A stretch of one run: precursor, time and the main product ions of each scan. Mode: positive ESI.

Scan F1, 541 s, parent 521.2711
- high, > 50 %: 521.267
- mid, 15–50 %: 136.067 273.114 337.239 339.299 345.334 348.906 353.304 399.424 423.663 505.457 519.321 519.403
- low, ≤ 15 %: 165.016 223.074 234.119 245.209 283.255 338.277 347.429 353.266 381.308 385.187 409.286 418.252 421.329 441.241 518.355

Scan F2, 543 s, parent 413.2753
- high, > 50 %: 413.273
- mid, 15–50 %: 411.315
- low, ≤ 15 %: 127.079 171.012 174.111 191.068 198.196 203.024 220.273 240.242 280.283 301.149 302.304 305.240 324.748 328.123 350.342 360.314 366.381 367.394 373.123 396.179 397.185 399.177 411.091 411.201 411.382 411.478

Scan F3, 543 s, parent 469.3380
- high, > 50 %: 323.152 467.388 469.333
- mid, 15–50 %: 145.103 175.157 189.772 191.183 221.082 224.171 233.112 247.814 256.244 262.123 279.242 283.271 285.818 303.997 305.177 359.232 395.162 409.894 430.283 450.447 452.078 452.408 455.378 467.173 467.460

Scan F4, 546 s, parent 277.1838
- high, > 50 %: 277.181
- mid, 15–50 %: 275.116
- low, ≤ 15 %: 95.093 107.965 149.020 151.071 153.125 177.131 178.091 179.202 215.023 223.095 231.058 236.057 237.065 254.068 255.067 256.065 259.116 262.049 264.230 275.165 275.202

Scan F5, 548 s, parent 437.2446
- high, > 50 %: 437.242
- low, ≤ 15 %: 133.029 139.154 195.136 210.189 223.101 238.218 259.755 267.873 270.324 274.199 290.867 327.244 333.255 339.291 346.906 354.887 355.303 370.255 379.377 395.340 399.261 404.284 406.318 419.379 434.320 435.202 435.259

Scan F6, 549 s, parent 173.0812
- high, > 50 %: 173.082
- low, ≤ 15 %: 100.076 100.115 119.088 134.150 137.974 141.849 156.117 171.067 171.145

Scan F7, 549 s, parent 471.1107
- high, > 50 %: 471.113
- mid, 15–50 %: 116.051 172.120 469.224 469.332 469.404
- low, ≤ 15 %: 146.100 208.069 219.182 224.210 229.160 252.163 268.030 268.883 269.876 270.893 271.158 284.840 358.674 374.273 395.174 404.252 416.233 439.438 453.390 468.299 468.829 469.255

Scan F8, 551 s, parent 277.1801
- high, > 50 %: 277.183
- low, ≤ 15 %: 80.954 107.968 111.044 123.073 134.111 142.936 149.027 150.061 167.964 171.963 172.117 175.947 201.167 203.186 237.052 238.049 254.061 256.063 257.238 259.120 261.135 261.219 271.879 272.053 275.111 275.173 275.222

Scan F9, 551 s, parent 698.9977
- high, > 50 %: 698.997
- mid, 15–50 %: 145.105 215.773 229.217 307.206 311.304 316.199 367.340 389.257 406.338 425.393 435.187 513.398 541.391 551.466 583.430 605.563 611.298 614.854 616.408 654.357 695.407 695.583 695.968 696.011 696.415 696.942 697.365

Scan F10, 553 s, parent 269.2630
- high, > 50 %: 269.263
- mid, 15–50 %: 147.970 157.065 190.052 249.193
- low, ≤ 15 %: 98.860 109.101 123.082 135.085 159.149 162.141 200.164 206.120 210.134 225.203 228.228 237.184 267.157

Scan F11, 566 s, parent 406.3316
- high, > 50 %: 406.336
- mid, 15–50 %: 360.327
- low, ≤ 15 %: 90.004 193.094 221.179 245.995 272.877 280.178 289.106 290.321 293.137 319.227 319.735 320.226 338.350 340.388 341.209 342.983 349.311 361.348 391.324 391.375 392.328 404.214 404.305 404.346 404.384 404.728

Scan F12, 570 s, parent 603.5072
- high, > 50 %: 603.502
- mid, 15–50 %: 227.135 275.245 331.265 353.278 488.264 544.659 600.559 600.859 601.171 601.489 601.873
- low, ≤ 15 %: 134.068 179.000 194.778 227.203 251.096 251.128 269.193 407.325 444.087 521.374 575.554 587.347 587.425 600.279 600.386 601.298

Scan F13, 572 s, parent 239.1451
- high, > 50 %: 107.982 121.069 131.081 133.088 177.115 181.162 195.119 209.161 221.082 223.163 232.863 237.120 237.150
- mid, 15–50 %: 121.106

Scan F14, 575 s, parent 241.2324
- high, > 50 %: 241.229
- mid, 15–50 %: 226.188 227.192
- low, ≤ 15 %: 125.098 133.091 143.838 180.785 181.199 191.186 195.127 222.139 228.102 239.145

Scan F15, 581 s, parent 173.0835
- high, > 50 %: 173.082
- low, ≤ 15 %: 102.003 111.079 117.005 117.953 127.118 143.936 171.093 171.155

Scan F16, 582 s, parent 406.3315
- high, > 50 %: 406.337
- mid, 15–50 %: 360.329
- low, ≤ 15 %: 109.101 119.071 133.097 149.027 178.120 200.862 207.143 217.052 221.178 248.199 250.177 289.109 308.197 309.197 336.294 350.360 361.365 366.148 367.241 372.182 379.249 399.742 403.362 403.421 404.209 404.328

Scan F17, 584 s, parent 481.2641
- high, > 50 %: 481.269
- low, ≤ 15 %: 173.089 222.952 225.108 227.201 252.713 258.794 311.141 313.119 313.792 315.920 332.275 333.171 349.188 360.235 381.200 413.272 439.156 439.275 444.057 461.186 463.281 472.445 478.247 479.096 479.235 479.262 479.540

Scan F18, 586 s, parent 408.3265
- high, > 50 %: 406.339
- mid, 15–50 %: 360.332
- low, ≤ 15 %: 110.069 202.894 215.849 221.180 250.189 255.213 266.178 277.162 317.283 323.245 338.332 351.269 358.320 361.331 361.361 368.382 376.328 389.273 390.369 391.336 396.820 402.151 406.214 406.270 406.719 408.331

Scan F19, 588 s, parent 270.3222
- high, > 50 %: 104.076 112.073 123.120 129.993 181.084 181.116 184.986 207.126 229.196 236.208 237.190 251.238 252.785 253.240 268.124 268.261 270.320
- mid, 15–50 %: 94.085 137.136 164.801 223.175 228.234 256.215

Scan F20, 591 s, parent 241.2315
- high, > 50 %: 241.234
- mid, 15–50 %: 226.815
- low, ≤ 15 %: 99.942 107.969 111.121 113.001 116.086 125.132 130.056 133.088 134.093 142.126 151.152 152.100 173.078 177.121 179.114 183.089 185.872 192.953 195.125 196.174 198.229 224.136 226.177 227.210 239.095 239.158

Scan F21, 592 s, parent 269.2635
- high, > 50 %: 269.264
- mid, 15–50 %: 95.089 104.078 129.108 178.125 189.066 200.981 209.201 211.208 227.015 237.184 267.125
- low, ≤ 15 %: 92.017 98.984 121.106 131.109 140.964 150.959 169.051 184.894 193.124 193.204 203.036 226.255 235.124 239.155 254.214 267.164

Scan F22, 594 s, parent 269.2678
- high, > 50 %: 97.105 99.083 111.121 116.942 123.115 137.136 169.100 250.202 256.180 266.907 267.161 267.301
- mid, 15–50 %: 141.125 164.931 251.207

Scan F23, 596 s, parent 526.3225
- high, > 50 %: 341.311
- mid, 15–50 %: 339.293 342.314 419.266
- low, ≤ 15 %: 98.982 101.955 106.056 194.193 195.042 244.095 247.250 253.928 270.883 276.166 308.309 333.785 354.308 355.310 394.099 421.280 422.274 453.491 464.258 480.293 507.314 508.307 523.271 526.320

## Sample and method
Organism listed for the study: Homo sapiens
Instrument: maXis
Title: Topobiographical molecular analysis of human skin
